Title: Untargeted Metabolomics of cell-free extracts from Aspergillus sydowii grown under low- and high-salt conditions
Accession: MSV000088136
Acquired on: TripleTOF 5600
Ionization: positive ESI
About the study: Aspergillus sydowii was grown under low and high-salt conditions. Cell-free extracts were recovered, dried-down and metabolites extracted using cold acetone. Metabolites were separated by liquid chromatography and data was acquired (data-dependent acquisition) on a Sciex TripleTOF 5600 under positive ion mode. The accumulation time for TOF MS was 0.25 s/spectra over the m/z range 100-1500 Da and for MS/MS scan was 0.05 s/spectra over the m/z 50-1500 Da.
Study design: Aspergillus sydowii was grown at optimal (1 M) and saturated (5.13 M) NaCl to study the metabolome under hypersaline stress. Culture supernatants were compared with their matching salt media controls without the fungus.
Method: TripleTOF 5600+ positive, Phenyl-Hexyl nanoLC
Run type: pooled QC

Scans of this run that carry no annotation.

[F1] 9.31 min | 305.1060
M/Z, Relative
129.0113, 0.056
189.1265, 0.358
209.0524, 0.063
217.1580, 0.059
231.0369, 0.071
246.1321, 0.090
259.0363, 0.055
259.1113, 0.167
263.9096, 0.066
305.1057, 1.000

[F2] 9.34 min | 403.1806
M/Z, Relative
185.0792, 0.050
259.1494, 0.044
339.1313, 0.579
355.0823, 0.044
357.0617, 0.073
385.0624, 0.076
385.1793, 0.226
394.1632, 0.048
394.6629, 0.131
403.1778, 1.000

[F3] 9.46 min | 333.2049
M/Z, Relative
157.0335, 0.120
171.1089, 0.186
188.1277, 0.866
231.1650, 0.098
245.0860, 0.122
273.1813, 0.090
286.9547, 0.059
297.1812, 0.168
315.1877, 0.138
333.2016, 1.000

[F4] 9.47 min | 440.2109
M/Z, Relative
127.0859, 0.108
155.0815, 0.196
250.1206, 0.030
260.1134, 0.078
268.1236, 0.116
286.1432, 0.241
325.1516, 0.203
383.1839, 0.131
394.1333, 0.035
440.2093, 1.000

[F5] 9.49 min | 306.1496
M/Z, Relative
189.0841, 0.504
190.0904, 0.395
197.0884, 0.483
202.0275, 0.358
218.0268, 0.338
219.1721, 0.628
261.0897, 1.000
265.0063, 0.895
268.1289, 0.638
286.1494, 0.310

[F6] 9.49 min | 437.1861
M/Z, Relative
159.0770, 0.175
187.0676, 0.146
189.0879, 1.000
189.1103, 0.100
201.1152, 0.199
267.0536, 0.089
313.1623, 0.096
316.1153, 0.097
394.1792, 0.108
419.1534, 0.130

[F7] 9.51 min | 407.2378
M/Z, Relative
126.0932, 0.061
145.0519, 0.111
171.1113, 1.000
244.1214, 0.059
279.1518, 0.041

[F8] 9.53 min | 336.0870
M/Z, Relative
159.9458, 0.186
169.9655, 0.383
187.9732, 0.202
197.9617, 1.000
215.9770, 0.369
242.0186, 0.210
262.0106, 0.298
278.1255, 0.307
290.0417, 0.355
336.0853, 0.348

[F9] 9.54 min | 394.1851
M/Z, Relative
177.0882, 1.000
198.0913, 0.374
216.1055, 0.432
268.1280, 0.324
273.1202, 0.336
274.0280, 0.374
306.1119, 0.396
339.1586, 0.375
376.1690, 0.438
385.1815, 0.577

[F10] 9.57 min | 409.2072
M/Z, Relative
171.1094, 0.206
172.1272, 0.133
173.1240, 0.100
239.0816, 0.118
239.1401, 0.157
275.0921, 0.190
284.2162, 0.129
320.9980, 0.137
321.0848, 0.774
391.0296, 1.000

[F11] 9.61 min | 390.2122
M/Z, Relative
70.0665, 0.098
141.1058, 0.071
207.0318, 0.070
224.0638, 0.107
256.0739, 0.092
281.0497, 0.100
357.0478, 0.083
357.0717, 0.252
373.0980, 0.089
390.2114, 1.000

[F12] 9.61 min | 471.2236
M/Z, Relative
226.1227, 0.470
255.0599, 0.577
259.1127, 0.393
270.1072, 0.369
301.1496, 1.000
326.1516, 0.388
373.0435, 0.434
430.1308, 0.378
440.1646, 0.505
471.2217, 0.665

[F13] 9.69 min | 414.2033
M/Z, Relative
173.0939, 0.842
226.1199, 0.619
226.1535, 0.670
244.1299, 1.000
244.1646, 0.418
301.1812, 0.618
317.1434, 0.416
322.0034, 0.719
368.0472, 0.716
396.2330, 0.465

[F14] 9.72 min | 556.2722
M/Z, Relative
187.1082, 0.168
242.1072, 0.051
244.1297, 0.088
352.1656, 0.175
370.1716, 0.194
428.2148, 0.514
449.2180, 0.087
485.2211, 0.053
538.2477, 0.113
556.2690, 1.000

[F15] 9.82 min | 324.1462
M/Z, Relative
149.0254, 0.050
159.0914, 0.052
324.1428, 1.000

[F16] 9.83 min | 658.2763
M/Z, Relative
189.0847, 1.000
244.1015, 0.099
372.1519, 0.114
387.1399, 0.156
497.1851, 0.141
498.1993, 0.123
516.2224, 0.108
613.2672, 0.117
613.2861, 0.098
628.2465, 0.129

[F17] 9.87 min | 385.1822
M/Z, Relative
143.1136, 0.132
147.0664, 0.154
207.0400, 0.128
221.0792, 0.239
239.0960, 0.137
265.0129, 0.269
281.0524, 1.000
297.0842, 0.241
329.6540, 0.115
339.0648, 0.117

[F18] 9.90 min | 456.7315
M/Z, Relative
70.0667, 0.241
171.1102, 0.162
187.1068, 1.000
196.1314, 0.115
226.1252, 0.186
244.1272, 0.290
287.0310, 0.140
366.8653, 0.237
373.1682, 0.845
439.1674, 0.173

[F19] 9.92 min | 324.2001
M/Z, Relative
149.0204, 0.308
155.0711, 0.157
162.0615, 0.120
195.0793, 0.220
214.1255, 0.207
278.1299, 0.210
279.1431, 1.000
306.0594, 0.193
306.1214, 0.138
324.2035, 0.369

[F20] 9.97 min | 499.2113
M/Z, Relative
157.0949, 0.172
325.1486, 0.297
331.1575, 0.282
335.1314, 0.473
353.1483, 0.506
364.1640, 0.185
392.1537, 1.000
410.1662, 0.359
481.2029, 0.342
499.2158, 0.401

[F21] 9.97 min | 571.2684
M/Z, Relative
171.0763, 0.144
173.0889, 0.093
286.1396, 1.000
300.1161, 0.068
428.2107, 0.112
445.2424, 0.125
456.2067, 0.083
506.2234, 0.069
523.5920, 0.457
571.2761, 0.539

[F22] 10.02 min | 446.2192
M/Z, Relative
73.0489, 0.041
147.0652, 0.069
325.9892, 0.066
341.0170, 0.285
342.0179, 1.000
430.0900, 0.158

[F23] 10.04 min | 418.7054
M/Z, Relative
169.0553, 0.754
175.1193, 0.402
229.1254, 0.345
283.1271, 0.448
329.1827, 1.000
329.2072, 0.689
334.1439, 0.278
387.1498, 0.299
390.1982, 0.300
397.1741, 0.303

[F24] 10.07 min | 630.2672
M/Z, Relative
226.1549, 0.276
272.1596, 1.000
329.1844, 0.533
413.1842, 0.266
422.6920, 0.299
509.2485, 0.352
555.2383, 0.351
555.2585, 0.419
586.2751, 0.558
587.2825, 0.677

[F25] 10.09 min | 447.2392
M/Z, Relative
147.0667, 0.074
171.0740, 0.087
341.0175, 0.222
342.0154, 0.169
343.0157, 1.000
361.6994, 0.075
362.2041, 0.289
390.7094, 0.089
431.0864, 0.259
447.2364, 0.505

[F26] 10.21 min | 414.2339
M/Z, Relative
183.1476, 0.476
211.1412, 0.314
226.1145, 0.379
244.1288, 0.955
286.1693, 0.437
286.1852, 0.391
301.1515, 0.522
311.2003, 0.435
311.2168, 0.372
339.2004, 1.000

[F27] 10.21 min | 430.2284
M/Z, Relative
171.0751, 0.110
260.1233, 1.000
302.1885, 0.054
430.2262, 0.194

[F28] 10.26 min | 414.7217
M/Z, Relative
183.1473, 0.816
227.1276, 0.638
244.1309, 0.942
286.1700, 0.760
287.1766, 1.000
311.2096, 0.815
312.2061, 0.952
339.1951, 0.614
340.2052, 0.805
396.2224, 0.894

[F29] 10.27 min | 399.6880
M/Z, Relative
70.0673, 0.261
148.0558, 0.678
170.0406, 0.335
171.0760, 0.325
187.0673, 0.331
205.0774, 1.000
268.1275, 0.496
313.1526, 0.325
339.1452, 0.539
373.1657, 0.275

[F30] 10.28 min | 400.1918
M/Z, Relative
101.0725, 0.592
129.0661, 0.995
155.0798, 0.729
171.0735, 0.370
200.1032, 0.400
242.1497, 0.535
260.1609, 0.457
336.1890, 1.000
370.1969, 0.436
373.1714, 0.438

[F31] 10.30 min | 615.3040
M/Z, Relative
155.0803, 0.221
246.1078, 0.759
257.1213, 0.328
299.1723, 0.175
324.2089, 0.240
342.2112, 1.000
370.2062, 0.434
370.2277, 0.109
586.7865, 0.149
615.3085, 0.366

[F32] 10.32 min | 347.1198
M/Z, Relative
177.1041, 0.192
189.1285, 1.000
246.1407, 0.312
247.0749, 0.216
247.1358, 0.323
283.0965, 0.600
289.0575, 0.210
301.0233, 0.178
301.1055, 0.321
325.1272, 0.198

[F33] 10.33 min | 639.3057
M/Z, Relative
171.0735, 0.047
339.1713, 0.143
341.1837, 0.196
396.1931, 0.134
398.2076, 0.049
467.2274, 0.089
496.2565, 0.081
511.2437, 1.000
524.2348, 0.062
639.3099, 0.176

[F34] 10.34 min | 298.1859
M/Z, Relative
136.0619, 1.000
253.1281, 0.153
282.0524, 0.579

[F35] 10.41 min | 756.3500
M/Z, Relative
366.1798, 0.131
412.2237, 0.156
469.2389, 0.163
495.2189, 0.144
513.2261, 0.197
552.2432, 0.273
570.2362, 0.220
570.2603, 0.290
738.3525, 0.153
756.3500, 1.000

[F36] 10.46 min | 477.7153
M/Z, Relative
155.0785, 0.669
189.0895, 1.000
286.1352, 0.637
342.1948, 0.703
342.2204, 0.402
343.1526, 0.523
410.1760, 0.513
416.2229, 0.443
428.1865, 0.599
473.2361, 0.630

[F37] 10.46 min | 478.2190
M/Z, Relative
189.0829, 0.272
226.1512, 0.442
257.1240, 0.540
286.1349, 0.427
296.1251, 0.611
325.1952, 0.316
342.2114, 1.000
370.2040, 0.280
396.2274, 0.358
416.2201, 0.332

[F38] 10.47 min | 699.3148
M/Z, Relative
189.0845, 0.179
244.1338, 0.083
286.1328, 0.100
288.1515, 0.351
480.1876, 0.084
555.2226, 0.112
602.3047, 0.131
627.2859, 1.000
627.7922, 0.230
627.8164, 0.148

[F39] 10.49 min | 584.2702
M/Z, Relative
155.0808, 0.062
189.0849, 0.114
283.1385, 0.060
286.1375, 1.000
299.1673, 0.059
343.1600, 0.246
368.2281, 0.139
396.2268, 0.075
414.1643, 0.767
509.2747, 0.061

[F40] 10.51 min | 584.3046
M/Z, Relative
155.0822, 0.054
189.0873, 0.143
286.1373, 1.000
343.1532, 0.122
343.1732, 0.092
368.2339, 0.127
396.2232, 0.093
414.1584, 0.712
509.2641, 0.061
584.3027, 0.347

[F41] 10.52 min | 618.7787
M/Z, Relative
189.0877, 0.616
286.1379, 1.000
343.1639, 0.348
394.1651, 0.288
411.1953, 0.245
447.6917, 0.205
540.2339, 0.263
546.7589, 0.198
568.2710, 0.260
597.2492, 0.311

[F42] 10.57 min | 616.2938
M/Z, Relative
171.0750, 0.164
256.1609, 0.123
284.1601, 0.303
312.1496, 0.060
373.2065, 1.000
414.1613, 0.129
481.2438, 0.092
499.2489, 0.162
509.2439, 0.098
527.2428, 0.404

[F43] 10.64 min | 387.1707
M/Z, Relative
70.0682, 0.173
129.1025, 0.242
229.1549, 1.000
283.0456, 0.416
300.0188, 0.267
318.1237, 0.198
341.0259, 0.354
341.0950, 0.385
369.1782, 0.329
387.1680, 0.729

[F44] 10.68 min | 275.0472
M/Z, Relative
120.0857, 0.066
158.9762, 0.128
160.9892, 0.152
188.0130, 0.136
188.9837, 0.211
190.0269, 0.127
234.0147, 0.203
234.0564, 0.073
257.0425, 0.076
275.0471, 1.000

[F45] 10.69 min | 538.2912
M/Z, Relative
226.1157, 0.654
329.1853, 0.233
354.1770, 0.311
394.1932, 0.255
417.0286, 0.300
474.2571, 1.000
474.7557, 0.360
497.2570, 0.260
497.2924, 0.410
538.2846, 0.298

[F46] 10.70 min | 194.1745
M/Z, Relative
134.0641, 0.142
135.0455, 0.181
135.0928, 0.142
138.0666, 0.104
147.9686, 0.108
150.0564, 0.109
152.0714, 1.000
159.0793, 0.224
176.1528, 0.118
177.1119, 0.089

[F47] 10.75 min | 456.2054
M/Z, Relative
155.0818, 0.054
171.0764, 0.149
173.0943, 0.078
189.0887, 0.086
268.1345, 0.085
270.1430, 0.435
286.1393, 0.807
343.1643, 0.068
381.1751, 0.046
456.2081, 1.000

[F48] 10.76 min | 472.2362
M/Z, Relative
155.0830, 0.118
173.0907, 0.090
189.0892, 0.089
205.0912, 0.123
244.1269, 0.190
302.1336, 1.000
387.1907, 0.120
408.6686, 0.175
421.1777, 0.127
426.2092, 0.090

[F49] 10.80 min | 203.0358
M/Z, Relative
125.0541, 0.064
127.0383, 1.000
129.0037, 0.190
143.0855, 0.140
156.9620, 0.098
157.0348, 0.433
167.0665, 0.145
175.0398, 0.075
185.1004, 0.066
203.0359, 0.234

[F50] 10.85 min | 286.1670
M/Z, Relative
116.0737, 0.046
127.0887, 0.087
143.1152, 0.056
168.1368, 0.256
185.8959, 0.067
197.1273, 0.097
198.1301, 0.367
268.0792, 0.059
268.1293, 0.074
286.1641, 1.000

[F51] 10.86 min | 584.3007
M/Z, Relative
244.1291, 0.153
301.1514, 0.047
339.1615, 0.104
414.1963, 1.000
509.2599, 0.058
584.2944, 0.071

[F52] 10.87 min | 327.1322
M/Z, Relative
98.9858, 0.046
201.1023, 1.000
269.0779, 0.051
281.0682, 0.056
286.0556, 0.092
299.1394, 0.046
327.1298, 0.364

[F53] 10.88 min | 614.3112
M/Z, Relative
155.0799, 0.120
227.1046, 0.278
284.1220, 0.283
302.1320, 1.000
355.1840, 0.126
359.1475, 0.399
359.1623, 0.621
422.1616, 0.172
458.2275, 0.474
539.2723, 0.166

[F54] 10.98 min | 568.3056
M/Z, Relative
226.1128, 0.161
283.1316, 0.146
309.1444, 0.088
341.1811, 0.259
384.1443, 0.088
396.2182, 0.229
398.1977, 0.637
425.2557, 0.150
453.2408, 0.477
568.2991, 1.000

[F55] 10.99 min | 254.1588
M/Z, Relative
85.0321, 0.087
127.0045, 0.058
127.0347, 0.231
145.0515, 0.574
163.0637, 1.000
175.0998, 0.068
180.0991, 0.183
237.1285, 0.053

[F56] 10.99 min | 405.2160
M/Z, Relative
70.0672, 0.615
136.0566, 0.831
197.1272, 0.931
205.0804, 0.784
266.1077, 0.649
318.1251, 0.552
323.0104, 0.715
374.1590, 0.598
387.1589, 1.000
396.1335, 0.550

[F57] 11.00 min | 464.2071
M/Z, Relative
171.0728, 0.080
260.1234, 1.000
299.2099, 0.060
336.1403, 0.126
336.1571, 0.077
343.0203, 0.073
403.1130, 0.061
446.1508, 0.073
446.1596, 0.053
446.1726, 0.073

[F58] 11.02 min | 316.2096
M/Z, Relative
159.0643, 0.074
176.0905, 0.189
216.1209, 0.667
260.1473, 0.037
316.2086, 1.000

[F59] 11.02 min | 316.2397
M/Z, Relative
159.0643, 0.119
176.0904, 0.280
216.1208, 1.000
260.1473, 0.053

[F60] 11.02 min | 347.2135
M/Z, Relative
188.1261, 0.995
189.1239, 0.073
245.1816, 0.113
259.1050, 0.072
265.1867, 0.074
287.1908, 0.049
311.1910, 0.157
311.2031, 0.049
329.2040, 0.233
347.2158, 1.000
